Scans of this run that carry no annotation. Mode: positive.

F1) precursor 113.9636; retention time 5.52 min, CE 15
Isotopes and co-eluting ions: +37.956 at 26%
<peaks>
63.6796 (1000)
</peaks>

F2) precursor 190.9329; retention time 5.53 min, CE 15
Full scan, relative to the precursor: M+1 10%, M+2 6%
<peaks>
77.0387 (492);
107.0493 (662);
126.8882 (338);
131.9074 (304);
132.8983 (320);
132.9084 (385);
135.0437 (1000);
148.9199 (461);
168.9262 (369);
183.7862 (354)
</peaks>

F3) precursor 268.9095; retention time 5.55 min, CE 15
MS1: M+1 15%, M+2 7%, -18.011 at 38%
<peaks>
58.0051 (673);
97.9675 (631);
113.0830 (745);
123.1229 (655);
141.1090 (655);
180.9232 (727);
189.2384 (764);
199.9238 (1000);
209.9376 (764);
256.1738 (636)
</peaks>

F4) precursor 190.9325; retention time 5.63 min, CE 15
<peaks>
72.9350 (510);
104.9583 (367);
107.0498 (367);
113.9645 (551);
122.9676 (421);
132.9012 (834);
132.9052 (941);
150.9142 (531);
152.9037 (388);
168.9066 (1000)
</peaks>

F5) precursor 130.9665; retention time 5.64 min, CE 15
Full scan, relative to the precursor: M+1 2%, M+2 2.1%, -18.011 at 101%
<peaks>
74.9400 (257);
96.9494 (203);
100.9574 (216);
120.0551 (1000)
</peaks>

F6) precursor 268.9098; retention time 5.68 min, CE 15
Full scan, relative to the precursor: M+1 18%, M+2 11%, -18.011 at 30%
<peaks>
126.1264 (688);
135.0753 (1000);
143.1416 (833);
148.9223 (833);
191.1955 (667);
194.9294 (979);
198.1293 (667);
205.7847 (729);
226.8756 (688);
248.1116 (1000)
</peaks>

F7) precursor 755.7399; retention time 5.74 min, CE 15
<peaks>
86.0956 (76);
183.1505 (78);
674.3636 (122);
699.0372 (875);
699.3712 (1000);
699.7036 (562);
700.0424 (273);
700.3712 (92);
723.0510 (137);
755.7443 (105)
</peaks>

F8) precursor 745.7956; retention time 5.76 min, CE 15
<peaks>
156.0986 (462);
239.1143 (462);
240.1343 (521);
471.7491 (415);
598.3896 (446);
613.9758 (584);
735.6564 (577);
735.9644 (731);
738.8766 (777);
745.8032 (1000)
</peaks>

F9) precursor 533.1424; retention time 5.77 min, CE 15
<peaks>
75.0556 (474);
187.1095 (508);
209.0889 (571);
236.8400 (730);
298.1557 (841);
314.9069 (556);
327.7378 (1000);
400.8424 (603);
469.7723 (492);
505.4810 (714)
</peaks>

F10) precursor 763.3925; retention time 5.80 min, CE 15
<peaks>
88.9494 (370);
110.0715 (751);
274.7988 (388);
276.0109 (448);
444.8080 (543);
635.8257 (424);
638.0046 (643);
696.8834 (643);
756.3318 (491);
763.3864 (1000)
</peaks>

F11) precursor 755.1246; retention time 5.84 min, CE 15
<peaks>
307.1265 (647);
493.7696 (853);
517.1345 (794);
584.7687 (1000);
627.6381 (882);
644.8444 (662);
652.3103 (618);
653.2113 (691);
669.8199 (882);
671.6564 (632)
</peaks>

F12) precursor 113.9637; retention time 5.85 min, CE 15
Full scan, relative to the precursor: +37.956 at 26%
<peaks>
81.0696 (1000)
</peaks>

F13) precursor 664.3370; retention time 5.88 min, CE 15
<peaks>
84.0802 (1000);
86.0973 (539);
110.0701 (707);
120.0792 (906);
129.1035 (511);
234.0998 (456);
571.7054 (529);
642.7410 (640);
652.9387 (897);
664.3297 (723)
</peaks>

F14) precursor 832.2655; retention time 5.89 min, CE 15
<peaks>
84.0441 (793);
158.1581 (667);
226.1536 (1000);
753.7368 (617);
789.7507 (624);
793.7712 (791);
813.1447 (638);
825.4180 (745);
830.0131 (738);
830.0774 (993)
</peaks>

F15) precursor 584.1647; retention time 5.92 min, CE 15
<peaks>
84.0821 (615);
110.0735 (604);
240.1376 (562);
282.1801 (698);
372.8693 (740);
432.2788 (865);
470.3168 (656);
516.0539 (1000);
518.7712 (562);
562.2952 (708)
</peaks>

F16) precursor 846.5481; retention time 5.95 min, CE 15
<peaks>
84.0805 (221);
232.1378 (145);
789.1065 (131);
837.8186 (218);
840.4542 (126);
841.8186 (124);
843.9827 (142);
844.2578 (164);
844.4011 (293);
846.5453 (1000)
</peaks>

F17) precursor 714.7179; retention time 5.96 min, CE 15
<peaks>
84.0798 (548);
129.1019 (574);
159.0924 (506);
548.2737 (500);
619.9253 (463);
635.8370 (436);
655.8093 (526);
671.3409 (877);
693.6810 (798);
707.8514 (1000)
</peaks>

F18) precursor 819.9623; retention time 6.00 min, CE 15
<peaks>
100.0596 (550);
120.0805 (1000);
431.2093 (586);
685.3351 (604);
724.2108 (839);
761.0552 (695);
782.2161 (821);
795.6895 (704);
809.7075 (884);
814.4973 (912)
</peaks>

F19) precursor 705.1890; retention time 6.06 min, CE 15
<peaks>
84.0785 (613);
140.0693 (689);
508.0134 (670);
628.0324 (835);
651.7206 (893);
673.5415 (1000);
689.3690 (942);
694.1356 (660);
698.0686 (777);
703.1659 (835)
</peaks>

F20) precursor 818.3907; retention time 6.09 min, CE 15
<peaks>
120.0793 (688);
580.9672 (729);
624.7922 (711);
662.3351 (555);
684.9747 (607);
697.8126 (543);
799.6887 (1000);
813.1936 (647);
815.9700 (538);
816.7972 (844)
</peaks>

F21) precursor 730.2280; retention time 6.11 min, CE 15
<peaks>
110.0716 (293);
120.0809 (298);
130.0690 (246);
165.1011 (188);
355.7524 (286);
625.4177 (335);
641.6854 (188);
674.1235 (241);
727.7361 (206);
730.2280 (1000)
</peaks>

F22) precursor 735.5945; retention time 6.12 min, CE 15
<peaks>
70.0655 (628);
110.0717 (795);
120.0791 (831);
568.5112 (1000);
580.6748 (570);
648.5175 (558);
707.1568 (1000);
713.3466 (570);
724.0205 (615);
724.7296 (724)
</peaks>

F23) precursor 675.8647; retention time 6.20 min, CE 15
<peaks>
86.0957 (1000);
110.0728 (799);
136.0742 (528);
237.1330 (611);
478.2382 (535);
566.2692 (590);
580.3782 (607);
600.5267 (951);
673.2132 (840);
673.3557 (486)
</peaks>

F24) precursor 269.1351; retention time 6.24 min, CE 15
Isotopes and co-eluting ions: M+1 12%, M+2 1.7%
<peaks>
138.0313 (130);
139.9540 (240);
158.8907 (156);
185.0730 (188);
186.9687 (141);
204.1436 (261);
229.7853 (146);
234.8683 (125);
239.0734 (162);
269.1333 (1000)
</peaks>

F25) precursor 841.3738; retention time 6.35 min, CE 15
<peaks>
84.0806 (666);
86.0962 (644);
110.0711 (869);
120.0807 (838);
129.1022 (1000);
785.8931 (499);
815.0270 (439);
821.5167 (503);
836.8364 (486);
841.3849 (869)
</peaks>

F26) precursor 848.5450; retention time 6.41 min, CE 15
<peaks>
84.0814 (509);
86.0964 (803);
110.0717 (1000);
120.0815 (786);
129.1020 (743);
836.3116 (521);
837.1837 (623);
837.3999 (826);
846.4284 (579);
847.0195 (590)
</peaks>

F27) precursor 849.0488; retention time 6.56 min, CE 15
<peaks>
84.0819 (610);
86.0969 (854);
110.0709 (694);
129.1016 (561);
739.9163 (676);
768.6726 (536);
785.5588 (799);
824.6583 (539);
841.9507 (753);
847.3956 (1000)
</peaks>

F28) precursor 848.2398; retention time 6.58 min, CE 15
<peaks>
69.8860 (581);
70.0304 (1000);
110.0222 (809);
169.8341 (922);
197.9013 (720);
203.1033 (623);
764.1832 (751);
801.7242 (684);
823.5584 (568);
827.5078 (802)
</peaks>

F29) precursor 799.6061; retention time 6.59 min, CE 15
<peaks>
110.0722 (751);
129.1027 (722);
254.0023 (706);
272.7843 (978);
677.1457 (806);
728.3846 (917);
760.8762 (1000);
766.0413 (656);
770.2974 (733);
796.9622 (661)
</peaks>

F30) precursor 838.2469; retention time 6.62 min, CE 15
<peaks>
84.0440 (678);
623.9914 (799);
659.3513 (980);
686.3760 (751);
742.5166 (765);
769.4825 (966);
774.8109 (665);
789.6131 (698);
819.4068 (738);
831.0376 (1000)
</peaks>

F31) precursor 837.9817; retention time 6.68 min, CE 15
<peaks>
129.1034 (555);
769.5164 (562);
789.5084 (586);
814.6036 (589);
817.1862 (516);
823.2429 (1000);
823.3499 (890);
830.9595 (572);
831.6500 (520);
835.3185 (667)
</peaks>

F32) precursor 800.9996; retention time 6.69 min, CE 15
<peaks>
84.0449 (932);
84.0811 (788);
86.0969 (956);
110.0709 (562);
129.1032 (1000);
130.0505 (653);
159.0918 (579);
724.1935 (529);
784.4090 (709);
789.7354 (576)
</peaks>

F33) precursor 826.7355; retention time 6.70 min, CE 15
<peaks>
84.0441 (765);
84.0811 (826);
129.1024 (794);
752.0369 (798);
760.1533 (664);
764.9371 (631);
786.0917 (609);
818.3992 (731);
821.4810 (1000);
823.3336 (723)
</peaks>

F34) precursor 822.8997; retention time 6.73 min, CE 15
<peaks>
69.0342 (843);
84.0445 (770);
86.0966 (662);
100.9662 (582);
129.1026 (1000);
130.8529 (568);
765.6972 (749);
785.7827 (678);
799.0863 (590);
810.0735 (613)
</peaks>

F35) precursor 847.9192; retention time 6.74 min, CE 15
<peaks>
84.0438 (715);
84.0808 (1000);
86.0964 (856);
120.0804 (620);
129.1027 (950);
831.1946 (662);
835.9921 (630);
838.3178 (618);
840.8395 (755);
842.7189 (566)
</peaks>

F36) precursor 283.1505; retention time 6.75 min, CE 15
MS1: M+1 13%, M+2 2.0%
<peaks>
72.9369 (131);
104.9623 (158);
128.0658 (186);
130.0801 (150);
202.8957 (135);
207.8844 (158);
227.8838 (222);
242.0974 (602);
243.1118 (174);
283.1520 (1000)
</peaks>

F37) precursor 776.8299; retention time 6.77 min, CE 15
<peaks>
120.0804 (836);
129.0659 (760);
159.0911 (742);
187.1447 (599);
663.2816 (839);
683.7910 (667);
710.3376 (627);
745.8617 (577);
753.9988 (603);
772.9847 (1000)
</peaks>

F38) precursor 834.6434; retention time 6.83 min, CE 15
<peaks>
84.0442 (612);
129.1016 (552);
655.1238 (965);
672.7778 (756);
760.0972 (887);
765.4171 (622);
795.7819 (609);
824.1568 (730);
824.4094 (619);
830.4053 (1000)
</peaks>

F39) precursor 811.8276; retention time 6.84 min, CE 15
<peaks>
120.0796 (577);
634.1596 (1000);
670.0298 (695);
695.1273 (616);
749.3878 (688);
758.5516 (695);
773.4725 (645);
794.2329 (618);
799.9244 (590);
808.3828 (700)
</peaks>

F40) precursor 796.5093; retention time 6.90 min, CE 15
<peaks>
110.0715 (677);
129.1015 (1000);
659.4714 (958);
673.9290 (906);
721.4610 (838);
724.9625 (625);
756.9619 (736);
765.0189 (724);
780.0087 (689);
780.6710 (668)
</peaks>

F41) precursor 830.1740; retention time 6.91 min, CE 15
<peaks>
84.0445 (1000);
446.9635 (725);
710.9612 (747);
739.4028 (863);
768.7396 (610);
773.7903 (742);
787.0305 (797);
787.3710 (885);
801.1392 (637);
825.1572 (994)
</peaks>

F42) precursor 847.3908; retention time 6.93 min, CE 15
<peaks>
56.0634 (513);
66.0487 (548);
795.1471 (450);
817.8284 (1000);
821.4570 (422);
828.2906 (446);
842.3259 (598);
844.3632 (479);
844.8035 (444);
845.0152 (519)
</peaks>

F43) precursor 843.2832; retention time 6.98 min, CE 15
<peaks>
112.0896 (566);
129.1019 (687);
457.0436 (742);
581.2979 (772);
701.5634 (750);
738.4027 (721);
813.0170 (588);
824.6685 (603);
837.9650 (1000);
841.0829 (618)
</peaks>

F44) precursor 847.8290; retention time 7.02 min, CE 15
<peaks>
84.0813 (500);
789.1572 (891);
794.8174 (1000);
797.0785 (978);
803.5469 (662);
809.0186 (612);
827.4069 (634);
834.7390 (597);
845.0618 (550);
847.8224 (535)
</peaks>

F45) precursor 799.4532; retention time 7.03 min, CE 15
<peaks>
86.0965 (535);
734.2111 (653);
747.3372 (1000);
748.3887 (613);
758.6417 (516);
776.5370 (508);
787.0392 (613);
790.0566 (694);
794.7371 (577);
799.4527 (798)
</peaks>

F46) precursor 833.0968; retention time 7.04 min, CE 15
<peaks>
347.7719 (665);
539.1456 (493);
628.6420 (480);
688.5788 (500);
690.0727 (1000);
732.3484 (683);
779.8756 (546);
796.5219 (638);
797.0468 (572);
803.0528 (697)
</peaks>

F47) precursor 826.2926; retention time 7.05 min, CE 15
<peaks>
471.9724 (726);
633.2120 (502);
697.6562 (573);
709.3494 (498);
713.7260 (412);
768.1464 (1000);
775.4016 (608);
801.4084 (408);
814.1588 (467);
818.6382 (706)
</peaks>

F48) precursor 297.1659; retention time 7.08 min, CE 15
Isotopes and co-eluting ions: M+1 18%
<peaks>
66.0363 (165);
81.0767 (105);
95.0839 (104);
101.0546 (113);
110.0109 (108);
112.0882 (106);
126.1509 (119);
195.2480 (157);
209.9976 (181);
297.1668 (1000)
</peaks>

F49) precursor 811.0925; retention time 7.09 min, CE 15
<peaks>
184.0715 (1000);
644.6347 (324);
727.8152 (490);
743.8810 (356);
753.3850 (598);
763.7991 (541);
771.5430 (423);
790.5664 (703);
798.2834 (471);
803.8046 (649)
</peaks>

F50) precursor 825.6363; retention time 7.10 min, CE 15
<peaks>
211.1428 (684);
647.3414 (684);
677.8395 (826);
696.8749 (839);
728.0453 (819);
740.9997 (1000);
748.9527 (852);
758.5405 (819);
797.8580 (852);
804.8211 (768)
</peaks>

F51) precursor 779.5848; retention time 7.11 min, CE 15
<peaks>
136.0739 (354);
183.1545 (388);
603.2942 (449);
614.5302 (1000);
720.0420 (353);
720.1353 (502);
740.0418 (516);
751.7412 (427);
769.4152 (454);
777.1739 (599)
</peaks>

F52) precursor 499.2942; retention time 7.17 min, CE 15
<peaks>
126.0219 (36);
147.1164 (54);
241.1558 (32);
297.0999 (30);
309.0321 (34);
337.2494 (37);
368.1753 (37);
382.2014 (35);
499.2924 (1000);
499.3009 (604)
</peaks>

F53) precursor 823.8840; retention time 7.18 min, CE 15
<peaks>
368.3302 (521);
725.6880 (567);
726.2947 (627);
752.4001 (544);
753.5710 (590);
784.1045 (553);
796.1857 (687);
804.7539 (696);
807.5581 (996);
809.7141 (1000)
</peaks>

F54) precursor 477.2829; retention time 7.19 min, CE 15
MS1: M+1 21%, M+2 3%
<peaks>
144.0876 (77);
153.8069 (1000);
225.1646 (79);
243.1765 (62);
314.9363 (70);
319.2401 (137);
337.2517 (152);
338.2593 (72);
462.2634 (121);
477.2820 (959)
</peaks>

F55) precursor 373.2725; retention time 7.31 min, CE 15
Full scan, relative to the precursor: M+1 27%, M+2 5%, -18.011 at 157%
<peaks>
119.0881 (436);
121.1000 (491);
143.0839 (763);
147.9957 (582);
157.1006 (818);
192.0212 (473);
211.8165 (473);
254.7488 (1000);
290.8595 (527);
331.1694 (964)
</peaks>

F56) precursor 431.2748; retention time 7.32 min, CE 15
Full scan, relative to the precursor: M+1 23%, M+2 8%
<peaks>
95.0843 (492);
119.0870 (541);
170.9949 (639);
212.0392 (508);
251.1478 (606);
254.1282 (688);
331.1056 (574);
350.9353 (1000);
384.2028 (623);
431.2690 (574)
</peaks>

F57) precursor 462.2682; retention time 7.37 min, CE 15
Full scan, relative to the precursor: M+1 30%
<peaks>
95.0866 (267);
126.0233 (563);
131.0866 (365);
145.1016 (261);
157.1002 (273);
199.1493 (553);
208.0639 (246);
209.1329 (377);
319.2423 (559);
337.2518 (1000)
</peaks>

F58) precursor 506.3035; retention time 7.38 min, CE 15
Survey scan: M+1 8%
<peaks>
194.2458 (35);
195.0800 (40);
231.2840 (101);
305.3578 (58);
371.1591 (32);
384.2990 (38);
384.7340 (31);
391.4753 (38);
491.2823 (42);
506.3008 (1000)
</peaks>

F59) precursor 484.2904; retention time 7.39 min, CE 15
<peaks>
95.0865 (47);
210.0803 (50);
213.1643 (61);
259.8108 (211);
299.7689 (321);
358.3487 (110);
361.0981 (50);
464.3199 (52);
469.2609 (59);
484.2877 (1000)
</peaks>

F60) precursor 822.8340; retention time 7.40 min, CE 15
<peaks>
169.1355 (488);
669.6522 (772);
722.3615 (529);
765.7863 (1000);
781.7319 (732);
783.2849 (593);
784.5775 (593);
791.4747 (960);
798.0956 (675);
815.5751 (862)
</peaks>

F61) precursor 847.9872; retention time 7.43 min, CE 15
<peaks>
159.0921 (915);
725.4000 (1000);
758.6580 (704);
781.5795 (663);
785.5927 (628);
789.3189 (713);
811.2859 (719);
825.8857 (814);
831.1926 (688);
835.9380 (638)
</peaks>

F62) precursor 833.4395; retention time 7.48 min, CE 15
<peaks>
184.0750 (760);
235.1203 (787);
295.0999 (586);
416.2055 (680);
589.3018 (600);
656.8488 (1000);
658.1453 (573);
725.3529 (720);
781.8971 (827);
801.1871 (720)
</peaks>

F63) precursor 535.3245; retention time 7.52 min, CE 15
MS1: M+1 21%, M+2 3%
<peaks>
148.0015 (45);
148.0062 (30);
359.2352 (37);
395.2548 (61);
396.2562 (25);
413.2666 (133);
484.2434 (115);
502.2535 (53);
520.2678 (99);
535.3234 (1000)
</peaks>

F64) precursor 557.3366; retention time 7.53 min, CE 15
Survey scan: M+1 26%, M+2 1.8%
<peaks>
89.0576 (25);
287.2045 (32);
358.1475 (21);
385.2364 (21);
448.2553 (25);
509.3283 (26);
515.9606 (61);
518.2247 (22);
542.2196 (21);
557.3354 (1000)
</peaks>

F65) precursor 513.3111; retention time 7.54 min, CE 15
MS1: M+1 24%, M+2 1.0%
<peaks>
59.9055 (29);
126.0228 (33);
213.1287 (34);
227.1450 (29);
298.0345 (48);
337.2522 (73);
344.7250 (32);
462.2587 (133);
513.3038 (451);
513.3149 (1000)
</peaks>

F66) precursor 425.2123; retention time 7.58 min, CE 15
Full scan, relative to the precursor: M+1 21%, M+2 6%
<peaks>
171.1020 (5);
281.8710 (5);
297.1652 (10);
425.2130 (1000)
</peaks>

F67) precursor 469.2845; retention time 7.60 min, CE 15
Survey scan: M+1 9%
<peaks>
77.0395 (76);
119.0837 (83);
170.8750 (83);
206.9779 (93);
213.1674 (96);
237.0125 (79);
287.0958 (91);
373.2228 (104);
418.9361 (136);
469.2855 (1000)
</peaks>

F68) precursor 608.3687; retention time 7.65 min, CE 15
<peaks>
75.0847 (33);
79.0643 (28);
120.1368 (17);
136.8921 (23);
139.0705 (22);
195.9322 (16);
198.8660 (21);
338.3260 (15);
600.3232 (16);
608.3688 (1000)
</peaks>

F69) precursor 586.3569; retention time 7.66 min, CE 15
<peaks>
86.0278 (27);
105.0712 (12);
397.0199 (9);
444.2010 (9);
516.9479 (7);
522.2525 (7);
542.6498 (21);
543.8122 (9);
564.6676 (10);
586.3562 (1000)
</peaks>

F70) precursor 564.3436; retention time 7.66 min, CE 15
<peaks>
127.9980 (7);
395.8926 (7);
484.7206 (8);
506.2794 (7);
508.3664 (9);
508.4601 (12);
521.3053 (10);
527.0720 (10);
549.0589 (8);
564.3430 (1000)
</peaks>

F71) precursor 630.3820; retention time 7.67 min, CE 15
<peaks>
133.0856 (15);
367.1930 (18);
409.3068 (16);
418.6937 (15);
589.3052 (16);
593.3234 (17);
594.0637 (19);
609.0364 (23);
619.9430 (24);
630.3828 (1000)
</peaks>

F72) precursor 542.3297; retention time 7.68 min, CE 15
<peaks>
133.0842 (14);
167.0587 (10);
218.8466 (45);
355.7453 (13);
427.7403 (12);
484.2949 (13);
502.2495 (40);
513.5266 (12);
538.3840 (13);
542.3335 (1000)
</peaks>

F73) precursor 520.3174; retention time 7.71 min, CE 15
<peaks>
68.9068 (62);
90.1036 (48);
97.0809 (51);
115.9760 (29);
118.0204 (114);
125.8832 (43);
156.0963 (32);
450.4854 (45);
513.2072 (30);
520.3170 (1000)
</peaks>

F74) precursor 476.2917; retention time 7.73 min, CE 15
<peaks>
89.9418 (25);
162.9701 (27);
265.7024 (23);
292.8041 (23);
329.1907 (26);
337.0991 (27);
350.0647 (25);
396.6889 (33);
464.9047 (60);
476.2909 (1000)
</peaks>

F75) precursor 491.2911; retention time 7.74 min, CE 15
<peaks>
95.0871 (87);
117.0534 (60);
173.0920 (74);
217.0912 (76);
319.2077 (61);
319.2917 (66);
369.2418 (121);
375.8711 (74);
396.0043 (60);
491.2875 (1000)
</peaks>

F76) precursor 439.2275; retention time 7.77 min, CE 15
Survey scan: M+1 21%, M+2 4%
<peaks>
50.9678 (66);
58.9142 (58);
86.0109 (32);
91.0090 (43);
101.9278 (67);
120.1457 (69);
198.0580 (38);
211.0908 (37);
211.0989 (36);
439.2288 (1000)
</peaks>

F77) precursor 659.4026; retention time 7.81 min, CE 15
<peaks>
90.0627 (13);
281.9015 (14);
416.3659 (12);
479.1740 (20);
485.7798 (13);
558.1651 (16);
613.6963 (18);
617.1760 (12);
647.2232 (13);
659.4032 (1000)
</peaks>

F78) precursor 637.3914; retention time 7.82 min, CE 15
<peaks>
70.0655 (8);
310.0761 (9);
411.3938 (8);
462.2922 (17);
476.9057 (8);
556.3260 (13);
583.9545 (12);
608.1885 (9);
632.8196 (10);
637.3925 (1000)
</peaks>

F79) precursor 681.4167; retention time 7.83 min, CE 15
<peaks>
98.0064 (68);
282.1950 (84);
425.0623 (61);
572.4937 (78);
598.6916 (125);
603.7143 (66);
615.8741 (66);
633.4185 (65);
669.6379 (80);
681.4070 (1000)
</peaks>

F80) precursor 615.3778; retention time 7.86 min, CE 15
<peaks>
333.1240 (26);
498.1350 (62);
498.1493 (208);
499.1514 (87);
544.4092 (26);
557.1594 (595);
557.9590 (28);
558.1503 (44);
558.1661 (146);
615.3765 (1000)
</peaks>

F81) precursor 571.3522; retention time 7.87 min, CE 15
<peaks>
129.0391 (17);
402.4487 (30);
444.2663 (17);
489.1198 (17);
489.4933 (18);
507.3820 (22);
526.3236 (21);
535.6502 (21);
549.9816 (25);
571.3519 (1000)
</peaks>

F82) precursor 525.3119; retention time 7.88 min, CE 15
<peaks>
191.1252 (42);
209.1012 (81);
361.2196 (41);
367.2114 (42);
471.1771 (34);
491.3052 (38);
491.7999 (48);
502.3063 (38);
517.8495 (57);
525.3143 (1000)
</peaks>

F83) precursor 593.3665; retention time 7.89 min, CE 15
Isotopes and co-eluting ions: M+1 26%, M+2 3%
<peaks>
79.0544 (30);
187.1162 (27);
293.3139 (31);
381.2077 (25);
516.3115 (31);
539.3279 (35);
539.9897 (24);
569.3434 (27);
584.7491 (54);
593.3668 (1000)
</peaks>

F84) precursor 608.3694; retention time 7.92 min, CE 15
<peaks>
133.0849 (9);
404.3699 (8);
523.7899 (14);
564.3651 (11);
572.0933 (9);
589.0119 (14);
593.8618 (18);
595.0075 (8);
599.3550 (8);
608.3702 (1000)
</peaks>

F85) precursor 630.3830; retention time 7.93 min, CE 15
<peaks>
457.2743 (10);
475.2223 (11);
593.3463 (11);
593.8585 (10);
594.3555 (9);
603.6997 (13);
608.7064 (10);
621.3992 (14);
625.3184 (12);
630.3842 (1000)
</peaks>

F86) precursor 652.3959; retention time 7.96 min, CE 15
<peaks>
89.0591 (38);
173.1122 (28);
398.1948 (32);
439.9032 (30);
609.3860 (30);
614.3788 (30);
616.6130 (71);
622.3761 (32);
652.3892 (1000);
652.4034 (930)
</peaks>

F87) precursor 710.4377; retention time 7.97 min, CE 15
<peaks>
390.1781 (22);
588.8459 (24);
589.1666 (25);
598.3532 (43);
600.4429 (25);
644.3977 (30);
667.0767 (33);
667.1708 (30);
672.9130 (24);
710.4359 (1000)
</peaks>

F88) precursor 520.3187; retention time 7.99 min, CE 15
<peaks>
71.9936 (12);
74.8834 (15);
79.0048 (18);
89.0602 (18);
223.0220 (10);
272.0586 (11);
310.8106 (9);
506.5548 (13);
517.9111 (9);
520.3182 (1000)
</peaks>

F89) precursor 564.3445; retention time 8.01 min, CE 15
<peaks>
106.0174 (23);
183.9694 (13);
335.6725 (12);
369.1938 (11);
447.2738 (13);
482.7312 (10);
527.8290 (17);
544.9995 (18);
554.5630 (10);
564.3432 (1000)
</peaks>

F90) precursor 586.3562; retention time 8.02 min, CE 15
<peaks>
482.0584 (14);
529.3049 (13);
531.9297 (14);
549.3384 (19);
553.3235 (17);
560.3220 (19);
561.5692 (12);
570.3137 (16);
573.3151 (16);
586.3576 (1000)
</peaks>

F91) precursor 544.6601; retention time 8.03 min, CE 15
<peaks>
164.9882 (40);
442.2204 (55);
453.7480 (37);
495.2988 (94);
501.3057 (81);
520.9722 (50);
524.1529 (42);
524.5202 (37);
525.9077 (48);
544.6597 (1000)
</peaks>

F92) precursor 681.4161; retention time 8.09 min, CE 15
<peaks>
350.4120 (41);
611.3569 (9);
623.3763 (12);
637.0397 (13);
639.2059 (12);
644.9023 (11);
651.6187 (17);
658.4329 (12);
662.3987 (14);
681.4145 (1000)
</peaks>

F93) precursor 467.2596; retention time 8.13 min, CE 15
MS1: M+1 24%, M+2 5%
<peaks>
51.0771 (10);
76.0612 (16);
83.0545 (8);
86.0974 (25);
91.1166 (36);
124.9993 (21);
166.0627 (10);
184.0735 (141);
301.7062 (9);
467.2592 (1000)
</peaks>

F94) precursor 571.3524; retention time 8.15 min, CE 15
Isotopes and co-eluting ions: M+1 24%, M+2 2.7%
<peaks>
570.3491 (5);
571.0510 (6);
571.3522 (1000)
</peaks>

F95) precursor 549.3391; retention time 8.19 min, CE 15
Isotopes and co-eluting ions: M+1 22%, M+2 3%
<peaks>
86.0296 (13);
549.3390 (1000)
</peaks>

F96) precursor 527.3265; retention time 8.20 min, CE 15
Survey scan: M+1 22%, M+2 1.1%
<peaks>
425.0777 (13);
527.3265 (1000)
</peaks>

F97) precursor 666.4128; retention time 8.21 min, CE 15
<peaks>
665.3958 (5);
665.4111 (7);
665.4402 (50);
666.4114 (1000);
666.4506 (11);
666.7327 (33)
</peaks>

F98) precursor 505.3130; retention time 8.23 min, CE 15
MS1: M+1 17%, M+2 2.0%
<peaks>
172.9824 (17);
439.8960 (6);
505.3129 (1000)
</peaks>

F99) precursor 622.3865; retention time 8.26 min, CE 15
<peaks>
98.9410 (5);
622.3862 (1000)
</peaks>

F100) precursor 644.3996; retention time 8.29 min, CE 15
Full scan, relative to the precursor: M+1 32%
<peaks>
622.7145 (7);
644.4000 (1000)
</peaks>

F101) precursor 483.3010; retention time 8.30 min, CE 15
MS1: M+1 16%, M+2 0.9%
<peaks>
297.7729 (7);
301.1651 (5);
345.1886 (6);
359.2046 (6);
394.0867 (7);
453.7702 (6);
454.0965 (6);
483.3006 (1000)
</peaks>

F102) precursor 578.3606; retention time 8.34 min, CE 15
<peaks>
577.3922 (14);
578.3599 (1000);
578.4011 (5);
578.6837 (205)
</peaks>

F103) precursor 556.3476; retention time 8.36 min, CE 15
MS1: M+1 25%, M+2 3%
<peaks>
555.5375 (5);
556.3479 (1000);
556.7123 (7)
</peaks>

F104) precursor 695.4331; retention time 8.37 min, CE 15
<peaks>
695.4330 (1000);
695.7541 (28);
695.7700 (22)
</peaks>

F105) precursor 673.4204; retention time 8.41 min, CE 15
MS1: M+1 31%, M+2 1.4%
<peaks>
672.0679 (6);
672.4071 (7);
673.4197 (1000)
</peaks>

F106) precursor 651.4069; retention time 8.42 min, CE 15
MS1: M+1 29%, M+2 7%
<peaks>
651.4074 (1000);
651.7361 (40)
</peaks>

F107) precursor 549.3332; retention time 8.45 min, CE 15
<peaks>
234.0884 (11);
363.1992 (9);
483.7816 (10);
510.9666 (9);
528.1107 (22);
528.8210 (10);
534.6597 (9);
535.0621 (26);
535.5861 (10);
549.3340 (1000)
</peaks>

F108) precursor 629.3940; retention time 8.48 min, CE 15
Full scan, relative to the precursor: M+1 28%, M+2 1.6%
<peaks>
628.3860 (11);
629.3942 (1000)
</peaks>

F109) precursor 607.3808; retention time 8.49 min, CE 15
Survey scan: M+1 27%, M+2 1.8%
<peaks>
607.3814 (1000);
607.7054 (26)
</peaks>

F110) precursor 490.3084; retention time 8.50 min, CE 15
<peaks>
104.1061 (5);
125.0000 (11);
184.0727 (26);
341.3785 (6);
391.2240 (5);
490.3082 (1000)
</peaks>

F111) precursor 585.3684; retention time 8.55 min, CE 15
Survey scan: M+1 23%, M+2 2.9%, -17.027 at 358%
<peaks>
584.0236 (9);
584.3596 (7);
585.0286 (6);
585.3680 (1000)
</peaks>

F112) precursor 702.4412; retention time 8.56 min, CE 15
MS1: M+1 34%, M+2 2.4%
<peaks>
702.4414 (1000)
</peaks>

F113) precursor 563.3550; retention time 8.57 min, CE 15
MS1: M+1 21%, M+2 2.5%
<peaks>
104.1064 (10);
146.9803 (7);
507.2460 (72);
508.2526 (8);
563.3551 (1000)
</peaks>

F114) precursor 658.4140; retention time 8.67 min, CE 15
<peaks>
657.4024 (8);
657.7298 (6);
658.4147 (1000)
</peaks>

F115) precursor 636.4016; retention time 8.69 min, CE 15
<peaks>
635.3946 (7);
635.4280 (13);
636.4016 (1000);
636.4388 (7);
636.7252 (123)
</peaks>

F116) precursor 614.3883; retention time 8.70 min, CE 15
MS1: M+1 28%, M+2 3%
<peaks>
614.3886 (1000)
</peaks>

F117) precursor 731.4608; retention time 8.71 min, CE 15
<peaks>
730.1101 (6);
730.4462 (9);
730.4584 (5);
731.4617 (1000)
</peaks>

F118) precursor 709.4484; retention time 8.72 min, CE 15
<peaks>
709.4492 (1000);
709.7838 (6)
</peaks>

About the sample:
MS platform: Waters SYNAPT G2-S
